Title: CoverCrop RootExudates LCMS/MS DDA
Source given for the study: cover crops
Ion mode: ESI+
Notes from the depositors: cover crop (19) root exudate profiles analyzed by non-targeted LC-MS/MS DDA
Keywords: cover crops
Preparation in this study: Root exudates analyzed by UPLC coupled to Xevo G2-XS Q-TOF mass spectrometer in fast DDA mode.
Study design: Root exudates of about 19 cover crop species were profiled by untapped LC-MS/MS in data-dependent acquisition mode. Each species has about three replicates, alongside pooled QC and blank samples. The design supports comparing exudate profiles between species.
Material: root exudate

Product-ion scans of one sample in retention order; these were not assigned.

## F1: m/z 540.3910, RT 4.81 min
523.386 | 100;
410.299 | 74;
396.325 | 61;
340.260 | 60;
392.289 | 58;
413.354 | 40;
241.164 | 40;
210.150 | 33;
341.248 | 33;
524.396 | 31

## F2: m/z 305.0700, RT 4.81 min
123.058 | 100;
249.050 | 93;
242.162 | 76;
206.115 | 75;
249.064 | 60;
189.100 | 57;
141.069 | 57;
224.133 | 50;
223.143 | 43;
206.128 | 43

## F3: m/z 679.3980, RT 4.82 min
133.089 | 100;
89.062 | 32;
89.056 | 28;
221.141 | 27;
177.108 | 24;
679.405 | 20;
175.094 | 18;
591.378 | 17;
131.070 | 16;
550.299 | 16

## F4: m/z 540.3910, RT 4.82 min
523.388 | 100;
114.094 | 66;
413.355 | 35;
410.301 | 34;
210.149 | 33;
341.245 | 30;
396.318 | 27;
228.163 | 27;
540.393 | 24;
524.398 | 19

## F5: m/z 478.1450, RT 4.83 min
352.138 | 100;
208.096 | 11;
353.140 | 10;
353.153 | 6;
436.154 | 6

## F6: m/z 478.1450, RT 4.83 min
352.138 | 100;
353.142 | 12;
341.244 | 6;
435.203 | 5

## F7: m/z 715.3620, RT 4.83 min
531.096 | 100;
624.720 | 89;
699.246 | 71;
672.238 | 70;
459.191 | 54;
664.212 | 52;
598.382 | 51;
501.363 | 44;
535.261 | 44;
663.167 | 44

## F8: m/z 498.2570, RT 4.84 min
211.134 | 100;
420.236 | 78;
172.069 | 39;
291.193 | 37;
421.236 | 28;
214.089 | 26;
171.100 | 23;
268.222 | 20;
123.079 | 20;
312.153 | 19

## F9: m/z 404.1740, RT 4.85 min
193.052 | 100;
347.195 | 86;
158.122 | 59;
193.072 | 48;
364.184 | 47;
254.259 | 46;
304.151 | 44;
277.110 | 40;
133.094 | 39;
100.114 | 38

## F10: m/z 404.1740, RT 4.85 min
182.155 | 100;
322.170 | 70;
387.127 | 57;
123.124 | 52;
351.102 | 48;
340.118 | 45;
262.179 | 44;
193.046 | 44;
288.227 | 44;
246.998 | 43

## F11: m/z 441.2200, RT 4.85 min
256.230 | 100;
257.228 | 75;
100.114 | 72;
114.094 | 48;
240.223 | 34;
238.215 | 31;
423.342 | 30;
132.106 | 28;
423.234 | 27;
258.227 | 24

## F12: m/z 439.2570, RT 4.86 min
256.227 | 100;
238.217 | 35;
257.233 | 11;
239.222 | 5

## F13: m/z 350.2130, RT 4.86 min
350.209 | 100;
232.140 | 80;
333.267 | 72;
114.091 | 58;
247.111 | 55;
213.083 | 54;
70.069 | 53;
233.140 | 49;
206.070 | 47;
113.066 | 46

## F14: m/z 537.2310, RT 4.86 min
473.224 | 100;
479.253 | 93;
520.172 | 82;
479.233 | 81;
326.740 | 77;
184.146 | 71;
520.341 | 66;
494.327 | 64;
333.065 | 62;
172.075 | 60

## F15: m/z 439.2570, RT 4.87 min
256.227 | 100;
238.217 | 37;
257.230 | 11;
239.220 | 5

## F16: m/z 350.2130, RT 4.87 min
237.111 | 100;
333.170 | 84;
173.115 | 76;
288.131 | 66;
250.146 | 57;
100.117 | 55;
200.970 | 55;
264.163 | 55;
201.112 | 52;
234.113 | 45

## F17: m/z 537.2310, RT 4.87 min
479.243 | 100;
207.067 | 87;
435.290 | 87;
404.176 | 82;
311.120 | 80;
432.840 | 72;
171.127 | 71;
348.046 | 71;
439.241 | 70;
311.104 | 67

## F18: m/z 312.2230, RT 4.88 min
254.212 | 100;
154.124 | 57;
172.134 | 22;
255.216 | 17;
109.101 | 8;
137.096 | 6

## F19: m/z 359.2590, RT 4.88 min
256.230 | 100;
257.231 | 13;
277.155 | 11;
161.058 | 8;
238.216 | 7;
238.228 | 7;
136.051 | 5;
259.158 | 5;
161.067 | 5;
221.157 | 5

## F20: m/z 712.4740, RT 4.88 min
694.471 | 100;
694.503 | 60;
695.486 | 43;
454.335 | 35;
228.164 | 27;
323.235 | 25;
406.143 | 22;
358.277 | 21;
645.330 | 21;
184.082 | 21

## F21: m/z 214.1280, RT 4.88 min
199.136 | 100;
198.127 | 8;
200.138 | 5;
172.101 | 4;
200.082 | 4

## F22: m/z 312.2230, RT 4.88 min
254.211 | 100;
154.121 | 37;
172.134 | 26;
154.134 | 8;
109.104 | 5;
255.215 | 4

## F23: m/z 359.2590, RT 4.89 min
256.227 | 100;
257.232 | 23;
251.124 | 15;
205.120 | 15;
278.142 | 15;
233.116 | 15;
257.243 | 14;
161.063 | 12;
238.221 | 12;
207.143 | 11

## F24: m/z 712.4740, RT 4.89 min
694.478 | 100;
228.161 | 25;
341.237 | 21;
581.392 | 19;
695.477 | 19;
468.327 | 18;
471.350 | 18;
454.323 | 17;
468.300 | 16;
467.318 | 14

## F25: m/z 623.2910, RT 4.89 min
605.300 | 100;
606.300 | 37;
247.181 | 35;
573.273 | 14;
408.227 | 12;
591.284 | 12;
623.285 | 11;
440.255 | 5;
573.299 | 5;
574.275 | 4

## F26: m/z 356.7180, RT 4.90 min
161.061 | 100;
135.045 | 49;
114.094 | 35;
148.124 | 16;
100.117 | 15;
133.074 | 12;
133.063 | 11;
178.091 | 11;
96.083 | 9;
114.088 | 8

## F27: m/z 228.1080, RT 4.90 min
200.109 | 100;
171.105 | 15;
172.112 | 13;
213.064 | 11;
201.112 | 10;
199.101 | 9

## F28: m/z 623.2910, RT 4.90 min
605.297 | 100;
247.181 | 30;
606.297 | 28;
573.270 | 19;
591.284 | 9;
408.228 | 8;
606.319 | 6;
574.272 | 5

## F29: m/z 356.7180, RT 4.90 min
161.061 | 100;
135.046 | 31;
133.066 | 19;
114.091 | 17;
210.149 | 10;
178.086 | 8;
172.041 | 7;
100.110 | 6;
223.143 | 5;
135.080 | 5

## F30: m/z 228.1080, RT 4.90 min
200.108 | 100;
213.063 | 40;
171.108 | 18;
172.113 | 18;
201.110 | 9;
145.067 | 7;
199.102 | 6;
156.085 | 5;
154.070 | 5;
145.076 | 5

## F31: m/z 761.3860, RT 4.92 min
761.394 | 100;
510.755 | 1;
686.310 | 1;
546.210 | 1

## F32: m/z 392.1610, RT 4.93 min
273.098 | 100;
135.091 | 38;
124.042 | 35;
215.054 | 31;
114.092 | 27;
303.117 | 25;
219.112 | 23;
374.175 | 22;
172.093 | 21;
310.125 | 19

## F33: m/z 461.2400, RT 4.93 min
206.046 | 100;
323.266 | 48;
256.225 | 24;
461.241 | 21;
256.235 | 19;
323.280 | 17;
324.270 | 9;
111.090 | 9;
147.053 | 8;
381.246 | 8

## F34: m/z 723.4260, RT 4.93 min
133.085 | 100;
177.111 | 65;
89.065 | 24;
175.098 | 23;
154.076 | 23;
221.142 | 21;
367.210 | 21;
89.058 | 17;
351.145 | 16;
594.036 | 16

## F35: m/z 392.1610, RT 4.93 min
273.092 | 100;
238.150 | 54;
168.145 | 53;
155.132 | 48;
375.275 | 44;
124.039 | 42;
233.178 | 41;
374.235 | 39;
184.073 | 38;
215.052 | 37

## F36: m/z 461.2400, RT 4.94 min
206.046 | 100;
323.267 | 47;
206.056 | 20;
256.235 | 17;
256.252 | 14;
200.122 | 14;
453.071 | 14;
425.191 | 14;
444.223 | 14;
348.128 | 13

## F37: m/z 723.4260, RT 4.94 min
133.085 | 100;
133.094 | 58;
89.059 | 34;
380.108 | 28;
549.018 | 25;
177.111 | 18;
585.244 | 17;
637.569 | 15;
493.113 | 15;
177.120 | 14

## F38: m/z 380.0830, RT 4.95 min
149.029 | 100;
189.058 | 60;
149.017 | 33;
99.009 | 29;
207.065 | 26;
146.063 | 20;
319.034 | 20;
157.051 | 18;
218.102 | 17;
267.135 | 17

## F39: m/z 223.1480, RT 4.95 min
97.971 | 100;
146.091 | 70;
81.069 | 51;
182.102 | 49;
143.119 | 39;
194.097 | 39;
97.965 | 36;
103.054 | 32;
77.043 | 28;
93.067 | 28

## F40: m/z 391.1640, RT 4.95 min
292.163 | 100;
391.167 | 75;
237.141 | 71;
176.003 | 61;
149.015 | 52;
177.060 | 51;
328.141 | 50;
320.125 | 49;
264.099 | 45;
232.077 | 43

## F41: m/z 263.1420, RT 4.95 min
218.192 | 100;
246.189 | 80;
176.120 | 37;
181.143 | 33;
199.078 | 23;
105.033 | 22;
163.126 | 21;
220.090 | 20;
147.062 | 19;
208.136 | 19

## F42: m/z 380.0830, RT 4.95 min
149.027 | 100;
189.057 | 17;
157.050 | 15;
111.059 | 15;
164.070 | 14;
362.235 | 12;
111.052 | 12;
207.074 | 11;
162.124 | 11;
136.085 | 9

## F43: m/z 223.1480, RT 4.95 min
97.968 | 100;
208.112 | 53;
81.070 | 51;
97.975 | 33;
194.099 | 33;
98.092 | 27;
100.930 | 27;
181.090 | 24;
147.012 | 23;
196.122 | 21

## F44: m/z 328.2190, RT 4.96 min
161.060 | 100;
168.140 | 72;
268.226 | 62;
186.151 | 62;
268.238 | 43;
168.133 | 31;
133.061 | 30;
186.145 | 24;
133.070 | 22;
162.066 | 17

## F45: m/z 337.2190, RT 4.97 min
166.162 | 100;
255.170 | 92;
255.181 | 56;
210.149 | 52;
128.075 | 33;
84.082 | 25;
166.155 | 25;
173.094 | 24;
110.060 | 16;
256.179 | 15

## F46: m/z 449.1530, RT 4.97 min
217.105 | 100

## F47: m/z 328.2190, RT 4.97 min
161.061 | 100;
268.230 | 28;
186.149 | 20;
133.066 | 15;
168.143 | 11;
133.107 | 10;
269.230 | 10;
168.135 | 9;
91.057 | 9;
133.057 | 8

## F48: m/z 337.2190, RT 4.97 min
166.161 | 100;
210.151 | 91;
84.082 | 56;
255.169 | 53;
128.075 | 47;
255.180 | 43;
173.093 | 21;
128.067 | 21;
136.078 | 16;
219.108 | 16

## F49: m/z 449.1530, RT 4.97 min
217.105 | 100;
218.113 | 4

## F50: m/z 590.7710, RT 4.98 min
187.108 | 100;
395.109 | 79;
508.190 | 74;
120.083 | 62;
215.104 | 56;
346.220 | 36;
247.147 | 35;
158.105 | 32;
142.086 | 29;
396.110 | 24

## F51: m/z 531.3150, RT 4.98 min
133.087 | 100;
89.066 | 54;
99.082 | 29;
89.058 | 28;
177.119 | 25;
104.107 | 16;
531.311 | 14;
143.109 | 14;
112.118 | 13;
471.258 | 12

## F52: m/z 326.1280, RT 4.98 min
161.068 | 100;
280.096 | 77;
161.057 | 68;
147.053 | 60;
147.044 | 59;
81.074 | 54;
114.095 | 51;
133.066 | 43;
118.043 | 42;
132.045 | 35

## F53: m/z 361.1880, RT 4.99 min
262.119 | 100;
262.105 | 44;
264.117 | 39;
164.080 | 26;
326.032 | 24;
258.119 | 23;
273.125 | 23;
343.246 | 22;
178.133 | 21;
270.129 | 21

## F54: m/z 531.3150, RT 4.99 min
133.086 | 100;
89.061 | 67;
177.124 | 19;
177.112 | 17;
87.042 | 13;
104.107 | 13;
135.081 | 10;
313.891 | 9;
175.097 | 9;
275.188 | 8

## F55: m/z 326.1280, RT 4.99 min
147.044 | 100;
161.059 | 88;
161.068 | 33;
147.056 | 26;
114.092 | 23;
148.121 | 21;
119.049 | 20;
213.197 | 19;
133.063 | 17;
178.035 | 16

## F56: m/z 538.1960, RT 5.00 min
166.086 | 100;
353.114 | 46;
325.117 | 34;
341.111 | 30;
506.184 | 23;
460.189 | 21;
465.189 | 17;
506.203 | 15;
478.204 | 14;
488.189 | 14

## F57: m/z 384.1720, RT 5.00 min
112.114 | 100;
243.138 | 92;
227.037 | 84;
207.073 | 65;
142.119 | 55;
297.149 | 53;
306.086 | 53;
161.064 | 51;
80.057 | 49;
369.102 | 48

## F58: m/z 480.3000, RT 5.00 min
408.785 | 100;
114.093 | 75;
408.280 | 75;
210.156 | 68;
218.130 | 66;
462.245 | 65;
210.146 | 65;
161.145 | 61;
221.088 | 48;
295.706 | 48

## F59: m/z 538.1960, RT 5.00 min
166.085 | 100;
353.114 | 54;
325.120 | 46;
506.196 | 43;
341.110 | 40;
166.097 | 24;
354.115 | 22;
341.128 | 22;
465.182 | 20;
460.188 | 18

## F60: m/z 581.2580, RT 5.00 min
334.246 | 100;
446.282 | 97;
523.286 | 93;
482.098 | 80;
426.166 | 72;
391.967 | 65;
227.172 | 64;
233.205 | 64;
153.131 | 62;
179.076 | 62

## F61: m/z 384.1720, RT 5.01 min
161.065 | 100;
189.047 | 82;
119.092 | 74;
89.059 | 72;
302.138 | 67;
112.112 | 60;
367.220 | 52;
91.054 | 51;
303.128 | 45;
133.070 | 45

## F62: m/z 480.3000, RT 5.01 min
480.294 | 100;
336.253 | 19;
408.799 | 18;
408.287 | 17;
207.092 | 16;
263.112 | 14;
462.230 | 13;
259.138 | 13;
377.199 | 11;
119.091 | 11

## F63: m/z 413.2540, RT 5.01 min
268.217 | 100;
114.091 | 72;
114.099 | 30;
228.166 | 28;
413.249 | 26;
220.184 | 24;
310.154 | 21;
326.276 | 20;
352.207 | 16;
331.168 | 15

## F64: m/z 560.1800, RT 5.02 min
528.176 | 100;
529.181 | 27;
484.196 | 5;
485.195 | 4

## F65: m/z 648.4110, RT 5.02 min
365.189 | 100;
631.418 | 66;
538.588 | 66;
588.324 | 58;
536.178 | 51;
532.825 | 46;
355.146 | 41;
365.114 | 37;
207.099 | 36;
631.286 | 36

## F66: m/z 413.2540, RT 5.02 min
114.090 | 100;
114.096 | 48;
268.218 | 31;
220.190 | 28;
228.162 | 20;
111.085 | 18;
268.713 | 18;
210.150 | 16;
321.259 | 15;
212.170 | 14

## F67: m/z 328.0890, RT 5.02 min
161.060 | 100;
162.069 | 13;
114.096 | 12;
112.112 | 11;
210.155 | 11;
133.067 | 11;
105.074 | 8;
258.206 | 8;
118.051 | 6;
114.088 | 6

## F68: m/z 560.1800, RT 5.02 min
528.173 | 100;
529.185 | 19;
484.190 | 11;
529.162 | 7;
375.097 | 5;
133.088 | 5;
485.180 | 5;
525.892 | 5;
551.570 | 5;
526.187 | 4

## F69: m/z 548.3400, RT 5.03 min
133.087 | 100;
187.135 | 82;
177.107 | 78;
89.060 | 78;
143.107 | 70;
195.121 | 55;
177.118 | 49;
184.086 | 46;
133.093 | 46;
367.170 | 45

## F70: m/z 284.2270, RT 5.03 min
270.053 | 100;
137.026 | 51;
253.049 | 41;
225.053 | 39;
184.168 | 28;
82.074 | 20;
93.071 | 20;
81.072 | 17;
150.024 | 15;
270.068 | 15

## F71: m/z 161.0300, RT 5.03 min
118.041 | 100;
90.048 | 47;
89.041 | 45;
118.046 | 37;
77.041 | 35;
103.053 | 31;
133.067 | 20;
65.043 | 19;
131.050 | 15;
92.025 | 14

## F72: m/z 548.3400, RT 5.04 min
133.086 | 100;
89.061 | 51;
177.111 | 28;
121.085 | 21;
187.129 | 21;
99.083 | 18;
184.082 | 14;
104.105 | 13;
280.305 | 13;
143.100 | 12

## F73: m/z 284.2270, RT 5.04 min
270.055 | 100;
253.050 | 67;
225.057 | 40;
270.045 | 35;
137.028 | 34;
166.157 | 19;
121.099 | 17;
213.053 | 15;
150.024 | 15;
105.076 | 14

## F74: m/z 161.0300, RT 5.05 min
118.042 | 100;
90.046 | 79;
103.057 | 50;
79.056 | 31;
144.046 | 27;
146.039 | 27;
77.042 | 22;
89.040 | 21;
133.062 | 19;
133.071 | 19

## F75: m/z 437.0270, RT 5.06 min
419.257 | 100;
287.108 | 88;
269.065 | 72;
102.127 | 57;
340.128 | 57;
348.246 | 57;
201.167 | 56;
327.039 | 53;
291.121 | 49;
325.121 | 49

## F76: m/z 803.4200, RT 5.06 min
803.425 | 100;
630.136 | 3;
713.894 | 3;
655.276 | 3;
788.435 | 3;
797.606 | 3;
786.424 | 2;
448.736 | 2;
189.172 | 2;
701.614 | 2

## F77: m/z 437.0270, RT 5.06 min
420.237 | 100;
287.109 | 96;
353.238 | 90;
420.156 | 90;
283.073 | 89;
338.140 | 81;
159.119 | 72;
234.165 | 64;
230.001 | 63;
232.004 | 62

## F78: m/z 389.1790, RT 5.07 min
255.134 | 100;
192.141 | 52;
194.120 | 33;
170.114 | 22;
137.064 | 22;
173.054 | 19;
298.181 | 19;
173.065 | 17;
328.192 | 15;
256.135 | 14

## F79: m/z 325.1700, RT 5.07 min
205.122 | 100;
147.045 | 58;
165.091 | 38;
289.232 | 35;
163.110 | 34;
161.135 | 34;
172.076 | 34;
161.096 | 30;
159.114 | 27;
93.069 | 25

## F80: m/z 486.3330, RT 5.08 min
426.211 | 100;
210.051 | 78;
292.141 | 71;
426.196 | 66;
292.129 | 64;
273.096 | 62;
135.081 | 59;
469.219 | 59;
439.233 | 55;
349.116 | 52

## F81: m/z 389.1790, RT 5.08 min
192.140 | 100;
255.134 | 83;
137.060 | 52;
298.181 | 37;
256.139 | 37;
328.204 | 28;
110.068 | 24;
173.059 | 22;
308.193 | 19;
155.056 | 17

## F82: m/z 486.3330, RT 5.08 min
426.210 | 100;
150.042 | 47;
292.128 | 45;
273.107 | 40;
468.318 | 35;
326.179 | 30;
486.328 | 28;
322.042 | 27;
398.106 | 27;
139.053 | 26

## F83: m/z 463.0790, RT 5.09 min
114.090 | 100;
446.259 | 68;
420.299 | 61;
322.253 | 54;
324.752 | 52;
315.690 | 47;
333.273 | 46;
362.201 | 44;
399.152 | 42;
445.247 | 42

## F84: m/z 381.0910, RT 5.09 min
149.023 | 100;
207.064 | 12;
189.057 | 11;
207.075 | 10;
300.057 | 7;
234.159 | 6;
290.221 | 5;
150.029 | 5;
207.111 | 5;
300.126 | 5

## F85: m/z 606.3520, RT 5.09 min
574.272 | 100;
575.283 | 89;
133.089 | 74;
316.101 | 37;
87.043 | 32;
169.140 | 29;
334.157 | 28;
219.125 | 26;
223.190 | 26;
205.098 | 25

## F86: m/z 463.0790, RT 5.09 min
436.352 | 100;
324.760 | 93;
391.194 | 85;
219.167 | 83;
210.157 | 70;
381.109 | 66;
302.690 | 61;
334.768 | 60;
382.127 | 59;
402.255 | 59

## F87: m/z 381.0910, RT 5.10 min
149.025 | 100;
189.056 | 32;
207.066 | 16;
99.009 | 13;
150.028 | 12;
189.066 | 8;
121.029 | 8;
250.074 | 8;
112.051 | 7;
97.110 | 6

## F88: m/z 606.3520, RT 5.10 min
87.043 | 100;
574.271 | 83;
112.112 | 54;
133.088 | 46;
522.225 | 42;
589.353 | 42;
606.350 | 41;
589.305 | 40;
571.350 | 37;
563.366 | 35

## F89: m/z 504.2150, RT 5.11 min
357.186 | 100;
179.051 | 48;
162.024 | 27;
211.110 | 24;
254.154 | 24;
254.167 | 24;
197.153 | 22;
211.120 | 21;
233.054 | 20;
301.125 | 20

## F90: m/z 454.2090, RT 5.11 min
245.165 | 100;
246.169 | 17;
163.087 | 6;
217.169 | 5;
201.164 | 4;
436.227 | 4

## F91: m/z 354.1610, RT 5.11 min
296.148 | 100;
273.086 | 53;
145.107 | 52;
278.134 | 51;
278.144 | 50;
211.116 | 44;
269.032 | 37;
255.031 | 37;
255.164 | 37;
181.057 | 34

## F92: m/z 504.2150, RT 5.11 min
357.186 | 100;
179.051 | 57;
211.115 | 55;
141.091 | 29;
197.156 | 22;
233.062 | 20;
358.201 | 20;
227.188 | 16;
211.127 | 14;
162.019 | 13

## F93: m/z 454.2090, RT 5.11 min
245.166 | 100;
246.169 | 13;
436.224 | 5;
228.139 | 4;
163.085 | 4;
201.166 | 4

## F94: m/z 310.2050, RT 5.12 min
192.140 | 100;
210.150 | 77;
228.162 | 58;
175.109 | 51;
157.101 | 46;
95.049 | 42;
135.119 | 26;
91.059 | 26;
133.102 | 26;
292.227 | 22

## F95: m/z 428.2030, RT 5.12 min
266.218 | 100;
210.151 | 76;
369.168 | 41;
215.051 | 38;
228.164 | 38;
138.025 | 31;
100.113 | 30;
111.042 | 29;
387.150 | 28;
83.086 | 25

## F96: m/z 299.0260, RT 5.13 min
281.044 | 100;
253.049 | 79;
225.056 | 39;
282.051 | 10;
254.052 | 8;
254.064 | 6;
166.132 | 5;
186.044 | 4;
255.139 | 4

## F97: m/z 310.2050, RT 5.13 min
192.140 | 100;
91.056 | 62;
210.155 | 49;
133.103 | 45;
164.142 | 34;
95.049 | 33;
105.072 | 32;
147.116 | 32;
157.103 | 30;
119.084 | 27

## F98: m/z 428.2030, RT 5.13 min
210.152 | 100;
266.212 | 63;
228.171 | 21;
114.094 | 21;
410.334 | 21;
227.177 | 21;
166.123 | 18;
100.117 | 17;
284.222 | 16;
383.173 | 16

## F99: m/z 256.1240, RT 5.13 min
111.044 | 100;
157.052 | 69;
83.051 | 34;
87.007 | 31;
129.053 | 30;
170.119 | 29;
83.084 | 27;
139.038 | 27;
85.030 | 25;
99.008 | 24

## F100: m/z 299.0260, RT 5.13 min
253.049 | 100;
281.044 | 81;
225.058 | 38;
254.055 | 12;
282.047 | 11;
282.038 | 6;
125.066 | 6;
217.143 | 5;
216.137 | 4
